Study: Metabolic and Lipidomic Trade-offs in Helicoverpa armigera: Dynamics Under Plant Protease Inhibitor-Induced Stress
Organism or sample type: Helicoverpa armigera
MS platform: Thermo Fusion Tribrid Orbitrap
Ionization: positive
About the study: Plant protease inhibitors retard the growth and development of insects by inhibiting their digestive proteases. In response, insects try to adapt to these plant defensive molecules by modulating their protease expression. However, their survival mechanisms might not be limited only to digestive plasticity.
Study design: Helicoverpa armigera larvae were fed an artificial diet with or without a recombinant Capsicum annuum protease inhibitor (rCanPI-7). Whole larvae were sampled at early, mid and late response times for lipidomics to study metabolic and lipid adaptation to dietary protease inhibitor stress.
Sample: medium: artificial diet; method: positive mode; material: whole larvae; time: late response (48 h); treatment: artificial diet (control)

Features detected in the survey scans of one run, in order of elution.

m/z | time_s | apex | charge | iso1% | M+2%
283.188 | 53 | 1.1e5 | - | - | -
347.180 | 53 | 1.1e5 | - | - | -
385.256 | 53 | 1.1e5 | - | - | -
699.440 | 53 | 1.0e5 | - | - | -
309.144 | 53 | 9.9e4 | - | - | -
941.504 | 53 | 8.9e4 | - | - | -
464.281 | 53 | 8.8e4 | - | - | -
405.271 | 53 | 8.7e4 | - | - | -
383.240 | 53 | 7.1e4 | - | - | -
351.154 | 53 | 6.9e4 | - | - | -
352.246 | 53 | 6.7e4 | - | - | -
337.198 | 53 | 6.4e4 | - | - | -
437.237 | 53 | 6.0e4 | - | - | -
439.277 | 53 | 5.7e4 | - | - | -
411.175 | 53 | 5.5e4 | - | - | -
384.272 | 53 | 4.8e4 | - | - | -
271.188 | 53 | 4.5e4 | - | - | -
443.230 | 55 | 9.8e5 | 1 | 29 | 8
536.292 | 55 | 6.6e5 | 1 | 30 | -
329.230 | 55 | 6.2e5 | 1 | 19 | -
500.300 | 55 | 5.8e5 | 1 | 27 | -
683.466 | 55 | 3.9e5 | 1 | 46 | -
295.128 | 55 | 3.8e5 | 1 | 15 | -
721.422 | 55 | 3.6e5 | 1 | 50 | -
344.241 | 55 | 3.5e5 | - | - | -
261.219 | 55 | 3.1e5 | 1 | 25 | -
483.339 | 55 | 3.0e5 | 1 | 32 | -
515.258 | 55 | 3.0e5 | - | - | -
502.240 | 55 | 2.9e5 | - | - | -
363.298 | 55 | 2.8e5 | 1 | 25 | -
492.313 | 55 | 2.5e5 | - | - | -
288.251 | 55 | 2.1e5 | - | - | -
430.292 | 55 | 2.1e5 | - | - | -
281.170 | 55 | 2.1e5 | - | - | -
513.242 | 55 | 2.0e5 | - | - | -
463.254 | 55 | 2.0e5 | - | - | -
306.204 | 55 | 1.9e5 | - | - | -
395.180 | 55 | 1.7e5 | - | - | -
269.209 | 55 | 1.6e5 | - | - | -
517.327 | 55 | 1.6e5 | - | - | -
